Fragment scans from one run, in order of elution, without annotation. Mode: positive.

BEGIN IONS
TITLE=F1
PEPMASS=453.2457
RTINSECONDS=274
125.100 44
165.095 28
227.125 69
264.131 29
267.150 24
335.179 44
341.209 24
356.178 25
398.203 28
419.325 30
450.251 41
451.165 33
451.261 290
453.249 999
END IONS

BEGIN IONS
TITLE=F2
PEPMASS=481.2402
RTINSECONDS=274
123.043 123
139.080 80
147.115 95
153.131 93
155.111 85
176.152 80
181.087 89
284.149 99
307.150 91
478.287 123
479.255 190
479.296 188
479.348 110
481.241 999
END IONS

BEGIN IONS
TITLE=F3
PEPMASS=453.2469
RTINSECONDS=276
80.046 26
121.100 39
133.107 28
163.071 29
212.120 39
214.151 26
239.154 28
267.128 58
277.833 28
387.181 28
421.309 32
451.166 28
451.259 225
453.247 999
END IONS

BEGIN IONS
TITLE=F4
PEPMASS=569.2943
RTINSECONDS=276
227.131 136
308.186 50
310.143 71
312.164 58
381.187 68
382.184 57
385.171 68
395.198 90
409.247 80
566.305 54
566.372 192
567.264 72
567.307 248
569.293 999
END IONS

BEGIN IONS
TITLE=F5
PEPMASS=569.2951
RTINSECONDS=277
123.086 61
183.061 58
183.100 44
235.128 55
251.123 49
381.158 61
381.190 100
395.208 66
397.217 47
565.372 55
566.385 60
567.315 236
567.357 92
569.294 999
END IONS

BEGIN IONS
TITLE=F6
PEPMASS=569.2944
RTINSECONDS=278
143.104 35
147.074 32
149.095 34
245.142 39
309.150 38
381.191 70
409.175 34
409.221 57
549.284 30
566.299 51
566.369 91
567.306 130
567.337 105
569.294 999
END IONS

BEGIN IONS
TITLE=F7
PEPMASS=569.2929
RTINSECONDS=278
125.095 42
231.136 45
251.119 61
324.165 71
343.152 40
365.203 46
381.190 67
405.215 51
410.221 61
483.300 39
566.341 40
566.380 141
567.309 442
569.294 999
END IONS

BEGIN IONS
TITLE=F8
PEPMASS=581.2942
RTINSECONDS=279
125.096 104
245.143 117
293.190 104
323.186 104
347.192 132
351.217 175
363.213 132
395.211 130
435.258 99
463.269 145
578.309 119
578.352 290
579.352 907
581.299 999
END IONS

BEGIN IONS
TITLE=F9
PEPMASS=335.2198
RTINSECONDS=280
107.093 39
128.074 37
133.102 44
145.097 36
166.129 44
180.137 36
209.123 39
254.203 45
271.206 46
304.183 38
325.156 36
333.164 96
333.208 124
335.218 999
END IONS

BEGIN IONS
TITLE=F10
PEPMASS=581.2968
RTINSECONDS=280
135.121 118
191.102 158
209.072 203
227.131 158
301.219 110
321.213 135
377.224 152
521.314 166
578.260 113
578.325 262
578.365 217
578.404 220
579.341 698
581.293 999
END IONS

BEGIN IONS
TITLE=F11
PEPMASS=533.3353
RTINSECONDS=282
227.131 318
345.230 422
355.215 251
359.239 271
373.217 441
374.228 204
387.227 282
387.258 228
497.308 296
515.321 624
516.327 211
517.311 192
531.244 211
531.296 999
END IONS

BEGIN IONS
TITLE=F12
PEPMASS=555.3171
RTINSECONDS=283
125.095 118
141.089 98
147.121 110
171.099 136
227.127 136
227.173 98
241.104 104
245.140 175
291.207 124
367.209 153
539.349 228
553.268 238
553.326 320
555.313 999
END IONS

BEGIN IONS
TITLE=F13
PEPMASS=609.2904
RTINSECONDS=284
153.077 33
175.112 31
209.076 46
253.110 39
333.203 37
337.204 53
395.218 35
421.185 33
423.207 55
606.329 86
606.378 43
607.303 180
607.345 162
609.289 999
END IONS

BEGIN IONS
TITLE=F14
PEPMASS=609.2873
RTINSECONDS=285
125.096 36
265.144 42
287.154 34
333.199 40
337.198 33
387.246 39
417.230 39
423.196 33
435.207 37
524.353 36
606.335 56
607.300 133
607.347 129
609.287 999
END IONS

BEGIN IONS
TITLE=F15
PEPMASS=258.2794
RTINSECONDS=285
81.078 110
96.092 104
97.098 165
107.082 104
142.101 97
160.058 94
161.128 84
175.142 107
211.205 159
223.138 88
223.173 120
235.124 107
247.089 133
258.281 999
END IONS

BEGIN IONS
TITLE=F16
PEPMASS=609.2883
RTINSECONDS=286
123.043 44
195.065 55
269.111 45
309.168 44
388.242 63
407.247 46
435.202 79
589.258 60
589.352 56
606.337 122
607.269 80
607.339 171
607.379 150
609.287 999
END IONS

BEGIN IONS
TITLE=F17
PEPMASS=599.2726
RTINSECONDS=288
227.123 165
239.156 133
411.173 170
414.254 136
439.168 248
453.182 127
475.261 124
512.763 133
596.291 144
596.355 185
597.239 133
597.312 465
597.363 701
599.275 999
END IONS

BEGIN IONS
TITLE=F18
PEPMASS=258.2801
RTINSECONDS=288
90.092 85
95.094 88
109.102 88
111.115 75
125.081 101
141.088 274
176.082 98
202.998 95
221.189 98
230.124 91
239.161 88
240.206 91
254.099 88
258.282 999
END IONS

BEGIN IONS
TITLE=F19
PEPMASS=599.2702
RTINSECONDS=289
189.117 103
207.116 111
227.059 108
245.068 119
263.079 124
323.153 157
335.211 116
345.187 124
391.230 113
567.324 113
596.313 999
597.294 807
597.351 494
599.271 521
END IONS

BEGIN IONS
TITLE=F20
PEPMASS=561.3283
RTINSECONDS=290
213.114 449
227.129 704
245.136 411
355.212 587
373.224 654
387.237 528
388.249 302
401.216 456
415.233 254
525.315 280
543.315 999
544.322 427
559.325 779
561.330 773
END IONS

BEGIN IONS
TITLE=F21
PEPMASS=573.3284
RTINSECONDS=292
125.095 422
159.114 177
183.100 171
213.114 158
227.126 622
311.228 158
341.140 174
397.226 303
413.224 274
555.325 197
556.313 164
570.328 999
571.269 216
571.329 332
END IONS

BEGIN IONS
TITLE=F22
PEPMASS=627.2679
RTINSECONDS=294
213.118 131
227.068 105
227.128 285
245.071 183
263.080 162
309.137 99
439.170 133
453.184 146
457.179 146
624.031 358
624.310 187
625.303 210
625.344 307
627.268 999
END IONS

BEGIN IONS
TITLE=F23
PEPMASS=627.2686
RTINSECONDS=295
151.113 128
227.058 97
227.128 89
245.070 108
249.062 103
263.081 115
436.204 90
453.184 129
457.179 106
624.034 384
624.311 999
625.315 485
625.378 108
627.271 650
END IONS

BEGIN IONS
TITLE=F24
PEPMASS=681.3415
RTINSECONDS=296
125.100 106
167.071 144
193.114 109
211.081 157
314.142 135
317.161 109
337.237 122
369.213 138
493.242 122
629.369 144
678.359 316
679.336 390
679.483 135
681.346 999
END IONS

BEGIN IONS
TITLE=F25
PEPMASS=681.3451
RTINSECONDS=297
167.113 118
177.090 132
190.101 112
227.128 138
243.053 112
256.203 107
437.228 112
491.216 115
509.216 132
678.346 163
678.397 107
679.335 370
679.406 289
681.351 999
END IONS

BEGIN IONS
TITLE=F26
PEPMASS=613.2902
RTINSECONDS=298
143.105 153
227.068 121
227.127 254
245.072 236
280.154 130
301.097 242
425.186 730
453.182 168
575.292 146
593.290 115
610.334 220
611.295 741
611.340 570
613.286 999
END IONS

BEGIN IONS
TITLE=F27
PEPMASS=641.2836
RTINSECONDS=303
227.059 233
227.127 320
245.067 182
263.081 299
301.097 126
415.171 90
437.185 101
453.180 388
471.191 198
625.367 116
638.318 119
638.371 89
639.342 272
641.287 999
END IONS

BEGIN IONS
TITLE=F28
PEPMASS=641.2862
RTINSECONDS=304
209.044 68
227.059 140
227.128 321
245.068 236
263.082 273
301.095 74
337.235 98
397.151 70
453.178 405
454.185 145
471.191 227
624.355 71
639.338 107
641.284 999
END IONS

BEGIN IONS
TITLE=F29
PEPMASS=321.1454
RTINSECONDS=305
125.098 191
151.075 201
153.091 170
176.083 735
177.088 212
189.050 177
189.112 142
209.052 208
209.151 160
227.063 243
245.070 711
263.080 999
301.097 163
321.146 440
END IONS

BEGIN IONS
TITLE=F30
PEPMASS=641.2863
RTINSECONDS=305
209.115 94
227.060 170
227.128 588
245.070 160
263.081 166
335.216 189
453.183 332
453.247 100
471.188 232
479.717 96
623.351 119
639.334 383
639.394 119
641.287 999
END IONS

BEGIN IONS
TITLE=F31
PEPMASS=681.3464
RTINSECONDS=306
184.079 72
227.128 74
291.077 58
367.166 62
367.211 56
493.250 56
496.216 49
642.397 54
678.395 58
679.320 161
679.373 90
679.426 48
679.471 75
681.344 999
END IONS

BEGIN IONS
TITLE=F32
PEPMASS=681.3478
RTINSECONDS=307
143.107 81
143.832 78
173.109 67
184.075 116
211.096 95
227.123 84
321.205 67
437.204 95
493.240 135
494.241 88
678.369 79
679.343 262
679.440 88
681.344 999
END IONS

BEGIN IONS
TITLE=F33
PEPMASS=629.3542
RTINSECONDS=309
138.104 168
227.125 386
245.136 152
291.202 171
349.193 139
369.225 165
383.236 148
387.243 419
469.249 244
609.361 171
611.342 689
626.327 999
627.320 594
627.380 382
END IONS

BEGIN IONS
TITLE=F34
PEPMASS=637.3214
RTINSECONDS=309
145.068 139
179.107 145
225.109 139
331.195 243
351.224 154
353.180 180
382.074 132
449.215 202
634.295 158
634.369 280
634.420 126
635.287 230
635.375 693
637.316 999
END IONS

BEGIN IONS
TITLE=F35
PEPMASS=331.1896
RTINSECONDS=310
93.069 107
111.079 146
115.079 110
129.069 117
146.999 103
165.093 113
167.149 143
237.227 107
278.234 166
293.277 156
294.278 137
311.226 160
311.262 213
331.188 999
END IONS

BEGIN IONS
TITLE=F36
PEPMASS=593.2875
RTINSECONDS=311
171.104 120
211.068 159
227.124 125
245.144 113
267.101 141
311.128 175
557.262 115
557.334 152
575.279 973
576.281 480
577.287 143
591.310 576
591.355 422
593.289 999
END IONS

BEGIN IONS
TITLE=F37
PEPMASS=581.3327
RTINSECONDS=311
272.264 78
323.173 80
337.198 86
351.083 82
417.313 108
463.269 117
551.306 80
561.349 121
561.381 110
578.345 181
579.307 468
579.351 449
579.398 84
581.336 999
END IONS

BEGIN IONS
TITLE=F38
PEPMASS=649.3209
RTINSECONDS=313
119.087 89
189.112 55
249.110 85
335.219 113
337.102 74
337.226 79
365.179 81
461.217 81
475.229 87
646.322 87
646.406 69
647.320 124
647.412 119
649.322 999
END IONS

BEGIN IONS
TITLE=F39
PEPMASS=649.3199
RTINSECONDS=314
227.128 140
333.205 50
335.223 66
337.237 79
343.191 49
423.198 51
461.216 49
486.290 47
611.275 50
646.381 108
647.336 69
647.375 130
647.424 80
649.319 999
END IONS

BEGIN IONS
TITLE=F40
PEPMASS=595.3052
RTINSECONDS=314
109.102 59
125.096 64
178.078 59
223.072 51
283.139 55
351.214 58
407.205 115
423.200 62
575.275 141
576.284 62
577.329 50
592.346 84
593.326 308
595.308 999
END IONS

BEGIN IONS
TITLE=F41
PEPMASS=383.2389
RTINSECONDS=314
95.084 101
135.083 107
159.087 95
165.088 147
172.090 115
193.124 107
256.088 92
282.217 101
291.196 92
340.112 115
365.232 253
381.198 135
381.261 193
383.240 999
END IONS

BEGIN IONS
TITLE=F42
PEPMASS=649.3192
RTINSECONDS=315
224.141 77
227.130 73
249.112 108
319.195 73
335.217 105
367.182 88
423.191 132
461.215 78
611.269 78
618.372 77
646.393 75
647.328 78
647.388 186
649.319 999
END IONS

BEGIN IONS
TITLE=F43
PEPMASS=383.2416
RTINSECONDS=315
105.067 76
134.105 66
147.084 92
171.110 133
193.122 301
203.018 62
205.189 64
259.247 80
267.189 64
317.157 64
365.192 97
365.231 159
373.201 64
383.238 999
END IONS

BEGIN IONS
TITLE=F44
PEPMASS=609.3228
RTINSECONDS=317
137.093 93
154.085 81
279.140 78
280.144 78
426.318 90
427.316 87
447.225 89
573.279 78
591.291 120
592.275 100
606.331 139
607.310 676
607.384 197
609.323 999
END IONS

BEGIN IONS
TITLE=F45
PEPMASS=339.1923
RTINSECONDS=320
95.070 83
133.105 75
137.135 72
189.075 78
235.111 113
256.176 75
258.142 72
314.173 83
319.159 104
321.182 999
321.712 83
322.198 242
337.197 346
337.233 203
END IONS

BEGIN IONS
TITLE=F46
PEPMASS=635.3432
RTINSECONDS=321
242.171 89
249.113 74
249.139 65
249.180 59
309.165 64
317.173 78
393.230 78
409.223 70
447.226 47
632.351 78
632.441 56
633.348 131
633.388 123
635.340 999
END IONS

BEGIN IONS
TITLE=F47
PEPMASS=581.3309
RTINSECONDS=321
127.111 121
187.112 121
227.126 164
321.176 115
337.196 102
339.196 147
393.226 141
409.236 138
421.219 132
455.226 130
561.310 166
578.333 209
579.352 765
581.333 999
END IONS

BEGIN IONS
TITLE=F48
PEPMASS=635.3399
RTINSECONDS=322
149.096 78
151.108 90
159.118 72
187.058 72
189.106 74
227.128 78
249.107 80
267.125 82
301.672 72
447.246 107
575.683 86
632.341 197
633.351 434
635.345 999
END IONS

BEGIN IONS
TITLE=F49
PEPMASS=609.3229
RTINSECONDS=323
107.049 83
125.094 63
143.106 75
211.095 60
245.140 61
291.190 61
421.224 106
429.238 64
592.369 63
606.329 84
606.364 79
607.305 132
607.368 125
609.328 999
END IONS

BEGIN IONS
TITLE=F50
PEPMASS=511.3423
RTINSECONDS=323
81.069 136
95.082 141
99.045 75
109.102 102
119.084 89
153.089 100
213.106 120
357.243 77
372.205 79
435.274 79
437.316 77
509.313 154
509.334 143
511.340 999
END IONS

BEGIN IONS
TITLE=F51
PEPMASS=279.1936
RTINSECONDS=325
81.069 76
97.101 88
123.116 113
138.050 110
139.145 82
141.085 76
141.126 93
151.113 96
164.104 76
165.129 82
194.106 85
256.012 96
267.240 88
279.194 999
END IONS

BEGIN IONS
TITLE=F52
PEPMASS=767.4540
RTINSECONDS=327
125.094 57
184.076 57
293.213 60
455.225 57
455.286 64
485.295 61
511.341 112
512.340 58
579.349 91
763.412 99
763.440 93
764.429 181
765.427 335
767.451 999
END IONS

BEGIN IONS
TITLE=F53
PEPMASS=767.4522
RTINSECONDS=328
99.043 66
145.100 73
171.099 69
277.217 82
315.197 90
503.292 85
579.348 121
592.343 80
763.416 87
763.449 95
764.395 106
764.439 153
765.414 324
767.453 999
END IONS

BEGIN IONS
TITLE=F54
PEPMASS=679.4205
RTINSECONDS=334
184.072 229
199.149 130
200.163 145
305.229 142
366.276 133
467.247 142
491.323 191
659.366 145
676.351 203
676.392 200
677.355 356
677.398 513
677.466 159
679.413 999
END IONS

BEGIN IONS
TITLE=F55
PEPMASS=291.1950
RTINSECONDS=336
95.048 131
129.057 80
143.045 91
151.119 108
165.092 94
179.143 83
211.072 120
242.114 80
245.185 86
246.152 86
263.197 106
273.281 86
282.166 86
291.198 999
END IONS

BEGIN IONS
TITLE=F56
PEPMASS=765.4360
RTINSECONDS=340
154.088 56
189.111 67
227.129 56
377.268 62
411.182 84
469.324 68
493.284 59
511.342 61
521.331 55
577.333 87
745.370 90
762.447 120
763.414 366
765.440 999
END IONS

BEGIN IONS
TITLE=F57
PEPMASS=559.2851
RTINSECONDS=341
207.147 117
227.126 160
245.137 278
291.194 151
359.228 126
436.266 133
463.765 126
521.348 133
524.347 114
539.361 120
543.335 120
556.333 120
557.337 237
559.284 999
END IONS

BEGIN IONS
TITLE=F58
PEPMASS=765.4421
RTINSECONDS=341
193.121 81
216.116 72
337.241 74
443.205 116
577.338 90
651.373 81
667.226 76
691.454 85
749.446 87
761.430 105
763.365 163
763.415 297
763.477 116
765.444 999
END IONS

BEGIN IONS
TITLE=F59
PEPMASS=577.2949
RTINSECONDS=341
107.049 204
227.135 179
267.158 179
311.212 183
340.201 187
395.197 304
449.256 196
467.251 270
523.348 250
559.292 999
560.295 449
575.275 566
575.325 824
575.345 770
END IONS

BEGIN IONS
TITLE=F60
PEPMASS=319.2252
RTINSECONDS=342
101.061 115
119.089 98
201.163 210
219.142 92
221.100 111
243.728 131
271.196 200
275.164 121
281.205 95
297.147 177
299.231 128
301.163 98
317.210 249
319.222 999
END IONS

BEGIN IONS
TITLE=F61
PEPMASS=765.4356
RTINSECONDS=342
153.092 84
193.121 75
227.125 89
239.128 78
293.211 76
311.170 92
351.187 113
451.269 124
761.410 108
761.446 96
762.449 72
763.379 113
763.436 132
765.437 999
END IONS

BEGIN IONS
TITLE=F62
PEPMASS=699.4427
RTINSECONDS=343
149.095 151
161.096 219
189.056 128
189.106 138
333.207 145
335.194 135
417.268 172
426.072 182
479.299 151
695.379 175
696.398 212
696.492 222
697.411 333
699.439 999
END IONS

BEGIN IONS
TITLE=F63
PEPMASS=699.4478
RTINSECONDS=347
238.185 45
249.114 51
303.112 60
335.157 51
364.286 45
378.234 51
511.350 99
582.293 47
609.409 54
661.350 58
661.436 58
696.429 52
697.430 403
699.442 999
END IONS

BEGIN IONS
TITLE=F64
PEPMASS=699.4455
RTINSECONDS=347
171.084 68
317.213 54
331.184 52
421.306 54
443.293 53
467.327 61
667.340 54
679.404 64
681.442 64
696.359 60
696.422 118
697.400 110
697.448 72
699.443 999
END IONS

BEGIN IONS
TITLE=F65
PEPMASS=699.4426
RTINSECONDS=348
227.126 83
263.201 64
265.113 52
297.175 42
341.164 45
403.246 45
495.300 60
507.826 65
513.310 81
537.275 44
696.424 52
697.347 82
697.428 253
699.445 999
END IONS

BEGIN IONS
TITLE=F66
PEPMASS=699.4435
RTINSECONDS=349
163.000 41
245.140 42
276.147 44
359.222 61
393.260 53
431.291 50
511.346 56
513.302 50
513.348 47
542.333 47
695.469 44
696.422 97
697.428 292
699.444 999
END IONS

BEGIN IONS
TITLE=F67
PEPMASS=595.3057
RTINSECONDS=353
211.077 153
223.073 205
237.096 92
279.139 346
280.142 171
295.133 355
559.285 631
560.287 324
575.275 99
577.297 999
578.300 357
579.304 131
593.325 221
593.390 132
END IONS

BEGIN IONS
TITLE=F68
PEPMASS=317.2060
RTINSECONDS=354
95.084 39
107.082 29
109.106 27
143.086 66
145.102 41
165.126 50
189.130 31
221.101 27
221.126 39
225.067 34
273.224 61
315.147 28
315.191 31
317.210 999
END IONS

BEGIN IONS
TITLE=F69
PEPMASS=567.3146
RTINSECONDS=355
123.083 113
171.099 80
209.076 80
243.116 99
245.142 101
287.138 94
379.206 146
487.357 162
533.281 106
564.371 99
565.295 411
565.345 320
565.400 190
567.313 999
END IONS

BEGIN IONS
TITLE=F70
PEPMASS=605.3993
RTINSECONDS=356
173.098 158
277.214 172
291.166 152
305.206 186
320.213 152
335.214 217
336.223 145
337.227 145
351.180 162
408.334 190
425.342 999
459.253 141
587.397 169
603.388 548
END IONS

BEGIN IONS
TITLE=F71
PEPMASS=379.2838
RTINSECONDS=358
121.102 128
135.080 95
193.116 86
210.125 122
211.182 89
227.104 116
263.072 83
285.133 89
298.132 80
335.286 86
343.223 80
377.224 125
377.263 244
379.280 999
END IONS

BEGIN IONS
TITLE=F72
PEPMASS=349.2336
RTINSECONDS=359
83.080 72
111.081 62
125.059 74
125.095 96
141.092 131
221.133 64
255.144 77
309.174 89
312.216 67
319.190 67
324.182 69
327.186 77
331.718 109
349.234 999
END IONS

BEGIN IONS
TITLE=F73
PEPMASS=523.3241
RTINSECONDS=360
85.068 144
113.062 107
119.088 150
168.078 110
202.120 127
238.076 107
481.324 114
505.327 120
507.369 117
520.295 244
520.342 615
521.289 531
521.338 575
523.319 999
END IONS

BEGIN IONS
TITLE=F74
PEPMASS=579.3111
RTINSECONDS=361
144.071 65
177.059 70
189.129 70
305.211 81
306.213 92
363.204 65
369.261 96
382.271 118
559.301 74
576.322 165
576.365 122
577.281 144
577.339 684
579.316 999
END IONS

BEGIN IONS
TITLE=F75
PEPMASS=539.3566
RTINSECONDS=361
133.105 131
144.072 118
147.068 163
185.082 111
191.144 121
217.125 121
225.164 121
461.324 176
519.330 180
536.326 366
536.360 176
536.403 111
537.352 676
539.353 999
END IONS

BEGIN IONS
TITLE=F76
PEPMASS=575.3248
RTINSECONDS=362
99.045 72
151.112 72
189.115 88
233.159 72
233.860 66
313.276 193
319.202 66
331.191 98
353.274 90
572.379 72
573.309 215
573.362 201
573.404 144
575.320 999
END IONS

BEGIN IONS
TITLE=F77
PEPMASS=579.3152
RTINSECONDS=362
95.047 111
161.091 74
161.136 72
305.217 100
391.205 68
392.225 65
393.220 74
436.282 84
542.318 102
576.275 65
576.315 111
576.346 111
577.333 639
579.313 999
END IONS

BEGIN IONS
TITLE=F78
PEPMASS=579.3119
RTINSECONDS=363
139.076 43
190.136 47
209.076 127
209.162 46
225.065 43
261.140 48
319.101 42
366.271 60
391.202 47
435.194 64
561.368 44
576.330 181
577.335 424
579.314 999
END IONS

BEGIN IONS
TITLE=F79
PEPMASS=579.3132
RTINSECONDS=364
209.077 39
211.091 30
227.122 33
265.154 32
293.208 47
301.157 36
305.207 31
307.227 41
435.205 32
541.334 40
576.323 286
576.404 54
577.337 514
579.316 999
END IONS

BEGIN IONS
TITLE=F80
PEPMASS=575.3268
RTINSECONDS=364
145.062 150
209.081 125
217.125 115
302.144 128
305.217 137
331.184 181
369.203 137
537.401 122
557.333 128
572.391 169
573.305 237
573.380 250
573.429 150
575.319 999
END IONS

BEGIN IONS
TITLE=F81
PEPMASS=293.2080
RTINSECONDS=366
81.075 82
107.081 66
152.085 110
171.068 66
202.136 95
207.042 77
242.089 72
248.142 69
257.224 74
259.031 69
277.164 72
278.217 69
280.165 128
293.210 999
END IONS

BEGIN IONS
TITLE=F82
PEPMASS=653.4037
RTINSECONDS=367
127.110 46
230.085 44
231.101 42
249.179 39
255.141 37
449.322 44
541.336 44
622.427 43
649.414 42
650.363 40
650.416 70
651.377 146
651.479 42
653.403 999
END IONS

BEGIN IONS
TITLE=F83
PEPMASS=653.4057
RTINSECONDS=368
83.085 53
109.116 56
165.093 69
175.109 63
184.075 60
211.114 57
265.140 57
445.059 72
507.294 54
525.268 59
650.402 140
651.368 126
651.412 120
653.406 999
END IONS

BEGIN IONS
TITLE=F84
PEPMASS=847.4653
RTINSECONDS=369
223.075 75
369.227 80
391.255 118
415.227 80
493.283 79
511.342 77
552.262 77
591.222 82
591.241 103
659.359 95
845.428 86
845.468 153
845.528 107
847.466 999
END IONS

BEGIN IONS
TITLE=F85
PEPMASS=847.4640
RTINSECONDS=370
184.072 69
309.178 69
349.191 70
399.208 74
405.131 70
429.179 133
463.274 72
553.306 103
582.386 64
659.369 79
844.474 85
845.440 106
845.522 106
847.463 999
END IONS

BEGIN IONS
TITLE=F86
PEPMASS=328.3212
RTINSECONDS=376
81.068 68
83.088 193
85.102 70
104.072 150
136.089 63
166.101 70
171.161 68
185.069 91
229.180 66
265.249 75
267.228 70
285.010 72
293.249 88
328.324 999
END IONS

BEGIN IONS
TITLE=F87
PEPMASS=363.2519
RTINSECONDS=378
81.072 110
97.101 157
133.095 93
166.098 96
185.131 75
289.156 87
318.213 139
321.194 107
329.194 78
332.174 113
345.200 75
361.235 157
361.274 334
363.248 999
END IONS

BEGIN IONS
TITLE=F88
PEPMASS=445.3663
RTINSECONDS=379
123.079 130
125.058 185
133.106 99
135.084 123
185.114 96
191.107 104
287.200 120
357.306 101
427.290 180
427.319 282
427.360 392
443.275 152
443.343 289
445.364 999
END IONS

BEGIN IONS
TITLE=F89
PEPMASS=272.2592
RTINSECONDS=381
79.056 88
83.094 95
95.085 95
101.097 98
109.102 81
111.116 91
137.136 149
161.130 85
191.038 95
193.196 213
207.204 91
253.222 112
254.243 102
272.260 999
END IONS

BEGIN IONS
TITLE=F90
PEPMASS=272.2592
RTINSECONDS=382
97.098 106
111.119 75
121.103 88
130.071 75
166.127 85
198.115 80
207.139 80
226.133 90
237.142 85
237.191 88
253.253 289
254.245 139
259.141 77
272.261 999
END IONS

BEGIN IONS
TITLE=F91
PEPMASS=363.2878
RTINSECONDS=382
82.979 73
83.088 80
117.069 139
120.090 73
131.085 75
137.133 70
177.008 75
188.123 70
279.191 85
320.087 90
345.309 73
346.274 83
361.277 146
363.288 999
END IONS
